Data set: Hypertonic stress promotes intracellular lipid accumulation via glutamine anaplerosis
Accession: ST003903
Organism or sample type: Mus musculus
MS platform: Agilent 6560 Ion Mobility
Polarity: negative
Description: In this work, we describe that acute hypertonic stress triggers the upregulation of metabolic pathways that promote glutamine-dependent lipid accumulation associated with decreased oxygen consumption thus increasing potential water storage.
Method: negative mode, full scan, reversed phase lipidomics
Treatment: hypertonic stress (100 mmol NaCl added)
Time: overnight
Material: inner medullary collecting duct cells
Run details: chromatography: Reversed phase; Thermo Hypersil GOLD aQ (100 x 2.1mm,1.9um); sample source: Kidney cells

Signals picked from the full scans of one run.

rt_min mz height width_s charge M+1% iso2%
1.10 251.0784 9.6e4 7 1 12 -
1.10 266.0889 9.2e4 7 - - -
1.10 243.0623 7.2e4 7 1 12 -
1.10 282.0842 6.7e4 7 1 16 -
1.10 150.0421 2.6e4 8 - - -
1.12 241.0829 3.2e5 7 1 14 -
1.12 267.0762 9.2e4 8 - - -
1.12 135.0310 2.9e4 8 - - -
1.15 164.0714 4.1e4 7 1 13 -
1.29 242.1761 1.1e5 6 1 18 -
1.33 353.2332 4.6e4 9 1 26 -
1.40 374.2447 3.2e4 8 1 27 -
1.48 329.0465 5.7e4 6 1 18 12
1.50 293.1757 2.3e5 8 1 21 3
1.50 236.1053 1.5e5 8 1 14 -
1.50 221.1545 6.5e4 8 1 18 -
1.55 195.1388 2.7e4 10 1 13 -
3.38 297.1528 4.6e4 18 - - -
3.71 522.3279 4.3e4 13 - - -
3.72 248.9725 1.0e5 87 - - -
3.72 312.1717 4.6e4 14 - - -
3.77 311.1686 2.2e5 14 - - -
3.82 498.2627 6.8e4 16 1 28 7
3.82 319.2276 5.2e4 16 1 28 -
3.84 772.5031 4.8e4 10 1 50 19
3.89 780.5622 3.2e4 10 1 46 23
3.92 574.3205 6.6e4 17 1 30 -
3.94 506.3365 2.5e7 17 1 46 8
3.94 460.3283 2.0e6 14 1 26 5
3.94 921.6626 3.3e5 11 1 54 18
3.94 523.3235 1.8e5 14 1 28 6
3.94 967.6674 6.9e4 11 1 55 20
3.96 496.3045 8.2e4 16 1 28 39
3.96 619.2887 3.5e4 17 1 36 -
3.97 112.9854 2.4e5 21 - - -
3.97 973.6336 3.5e4 10 1 49 18
3.99 512.2992 9.6e4 12 1 31 6
4.06 999.6489 4.8e4 17 1 57 21
4.11 474.2628 3.7e4 18 1 33 -
4.11 786.5188 2.6e4 13 1 48 -
4.14 612.3303 8.7e4 12 1 37 -
4.17 325.1844 2.4e5 15 1 21 7
4.19 293.1791 3.6e4 9 1 19 -
4.22 478.2938 9.5e4 16 1 30 5
4.24 538.3152 5.5e5 17 1 30 6
4.26 524.2784 5.1e5 17 1 30 -
4.27 450.2625 1.6e5 22 1 26 -
4.27 135.0310 3.6e4 20 - - -
4.30 588.3304 1.8e5 19 1 34 -
4.39 520.3487 2.6e4 11 1 34 -
4.40 500.2786 1.1e6 18 1 27 5
4.40 498.3197 3.1e4 10 1 33 -
4.44 564.3306 1.3e5 14 1 33 8
4.44 614.3458 5.8e4 21 1 36 -
4.57 526.2954 2.2e5 22 1 29 -
4.57 476.2782 6.0e4 27 1 27 -
4.59 621.3045 6.5e4 13 1 31 -
4.60 524.3352 3.7e4 13 1 28 -
4.64 552.3303 3.6e4 13 1 33 -
4.65 339.2000 1.6e5 14 1 22 7
4.72 597.3043 8.1e4 11 1 31 8
4.72 483.2731 3.2e4 10 1 21 -
4.80 590.3461 1.2e5 12 1 32 8
4.82 522.2836 5.2e4 24 1 32 -
4.89 509.2885 7.8e4 12 1 32 7
4.90 616.3616 3.9e4 21 - - -
4.92 534.3647 1.5e5 11 1 30 7
4.97 502.2938 1.8e5 23 1 30 -
4.97 1061.6775 7.1e4 8 1 60 20
5.00 540.3311 3.0e6 10 1 27 5
5.00 480.3096 3.8e5 10 1 28 5
5.00 1035.6620 9.9e4 7 1 56 19
5.07 473.2825 1.3e5 10 1 33 7
5.10 489.2773 8.2e4 9 1 30 9
5.10 1068.7210 3.1e4 8 1 60 20
5.12 594.3412 2.7e4 11 1 37 -
5.13 452.2784 3.6e5 11 1 25 5
5.15 573.3906 3.0e6 10 1 27 6
5.15 1101.7807 7.7e4 7 1 57 19
5.17 513.3690 2.7e5 10 1 28 6
5.17 572.3839 1.7e5 10 - - -
5.17 1094.7370 1.4e5 8 1 59 21
5.18 506.3263 3.4e5 11 1 27 5
5.20 566.3467 3.0e6 11 1 29 6
5.20 1087.6931 8.0e4 8 1 60 22
5.25 528.3093 1.8e5 22 1 31 -
5.27 1006.6850 3.9e4 17 1 58 22
5.28 999.6412 3.1e4 18 1 55 19
5.30 485.3381 7.8e5 10 1 25 4
5.33 478.2944 1.3e6 10 1 25 -
5.33 484.3314 4.9e4 10 - - -
5.33 964.6380 2.7e4 8 1 47 -
5.38 578.3542 5.7e4 10 1 34 -
5.40 301.2172 6.6e4 8 1 22 -
5.43 417.2856 3.1e4 10 - - -
5.45 524.3357 2.1e5 10 1 31 -
5.45 473.2823 6.5e4 11 1 29 -
5.47 592.3616 9.3e4 19 1 31 12
5.47 464.3145 3.5e4 10 1 31 -
5.55 526.3518 2.3e6 9 1 25 5
5.55 466.3302 2.7e5 10 1 28 5
5.55 1007.7033 6.9e4 8 1 50 17
5.58 554.3457 3.2e4 7 1 30 -
5.62 409.2723 5.9e4 10 1 22 -
5.63 550.3510 4.4e4 10 1 35 -
5.65 436.2835 4.7e5 10 1 25 -
5.65 443.3011 5.0e4 11 1 29 -
5.67 599.3202 3.9e5 10 1 31 8
5.72 438.2992 6.1e5 10 1 24 4
5.73 552.3674 8.4e5 10 1 31 6
5.73 492.3457 8.0e4 10 1 31 6
5.78 504.3092 8.6e4 24 1 29 -
5.81 489.2773 9.6e4 10 1 34 9
5.81 524.2997 5.9e4 18 1 29 -
5.83 462.2989 1.6e5 10 1 27 -
5.83 277.2173 5.5e4 8 1 22 -
5.90 464.3146 3.5e5 11 1 26 7
5.91 327.2331 4.9e5 8 1 25 3
5.91 283.2431 1.1e5 9 1 25 5
5.96 568.3618 1.4e5 9 - - -
6.10 253.2173 1.0e5 9 1 19 -
6.11 530.3250 1.0e5 23 1 32 -
6.11 523.3488 3.6e4 8 1 30 -
6.21 303.2333 1.1e6 8 1 23 3
6.21 259.2432 2.9e4 9 1 23 -
6.23 826.5960 5.4e4 7 1 53 17
6.25 568.3625 2.1e6 9 1 28 6
6.25 508.3408 1.9e5 9 1 29 6
6.25 1091.7247 4.4e4 7 1 65 21
6.38 329.2487 2.0e5 9 1 25 3
6.41 480.3102 1.7e6 9 1 24 4
6.41 594.3778 2.3e5 11 1 34 9
6.41 961.6256 4.2e4 8 1 54 19
6.48 279.2331 9.0e4 15 1 22 -
6.58 506.3263 9.8e4 32 1 31 -
6.59 463.2890 2.9e4 9 1 34 -
6.79 329.2485 6.1e4 9 1 27 -
6.79 552.3671 3.2e4 11 1 33 -
6.79 620.3934 2.8e4 11 1 37 -
6.81 279.2331 1.2e5 8 1 21 -
6.91 305.2487 1.0e5 11 1 21 -
6.91 494.3617 4.8e4 10 1 30 -
6.93 554.3831 5.2e5 10 1 32 6
6.94 532.3407 6.0e4 25 1 34 -
6.99 464.3148 1.2e5 10 1 27 -
7.09 466.3303 2.6e5 10 1 30 5
7.21 305.2491 3.6e5 9 1 24 3
7.24 639.5749 3.9e4 8 1 44 -
7.29 331.2643 1.1e5 8 1 24 -
7.31 255.2331 2.1e5 9 1 19 -
7.52 281.2490 6.1e5 11 1 21 -
7.52 473.2822 6.4e4 26 1 31 12
7.52 325.1844 4.3e4 9 1 21 -
7.52 311.1689 4.1e4 9 1 19 19
7.52 655.4214 3.5e4 8 1 44 -
7.52 185.0279 3.0e4 9 - - -
7.66 596.3930 5.5e4 10 1 37 -
7.71 465.3046 4.2e5 8 1 31 8
7.81 534.3564 9.3e4 10 1 29 7
7.82 307.2643 1.0e5 9 1 21 -
7.85 465.4312 3.7e4 10 1 34 -
7.89 622.4090 5.1e4 14 1 37 -
8.07 269.2488 2.4e5 9 1 21 -
8.07 534.3567 1.0e5 9 1 32 8
8.34 333.2800 3.7e4 8 1 23 -
8.37 492.3459 5.0e4 9 1 31 -
8.82 283.2646 3.5e5 9 1 22 3
8.82 473.2823 4.3e4 14 1 31 18
8.95 309.2802 1.0e5 9 1 24 -
9.15 624.4243 2.7e4 9 1 39 -
9.23 650.4401 3.8e4 12 1 39 11
9.53 248.9728 1.7e5 305 - - -
9.55 297.2802 6.3e5 9 1 21 3
9.55 473.2822 5.8e4 12 1 33 16
9.55 865.5018 2.6e4 10 1 48 -
9.56 655.4214 8.0e4 6 1 44 10
9.56 113.0607 3.1e4 15 - - -
9.56 165.0191 3.0e4 8 - - -
9.56 325.1848 3.0e4 8 - - -
9.56 311.1685 2.8e4 7 - - -
9.75 791.4867 2.8e4 18 1 50 21
9.81 836.5650 3.3e4 9 1 51 17
9.91 507.4779 4.4e4 11 1 39 -
10.13 862.5807 2.8e4 26 1 54 -
10.16 717.4718 3.2e4 20 1 43 -
10.26 311.2955 2.8e4 7 - - -
10.36 337.3114 2.9e4 11 1 27 -
10.46 776.4995 9.4e4 8 1 47 19
10.58 691.4551 3.1e4 8 1 42 -
10.59 652.4561 4.9e4 9 1 40 -
10.64 793.5024 4.5e4 18 1 51 -
10.69 717.4713 2.8e5 8 1 42 -
10.69 767.4868 5.0e4 8 1 48 -
10.73 855.5027 3.3e4 21 - - -
10.79 819.5181 2.5e5 16 1 53 -
10.86 526.4479 2.0e5 7 1 37 6
10.86 480.4426 3.2e4 7 1 34 -
10.87 822.5292 1.1e5 10 1 49 17
10.91 743.4869 2.0e5 9 1 42 -
11.11 512.3965 2.7e4 6 - - -
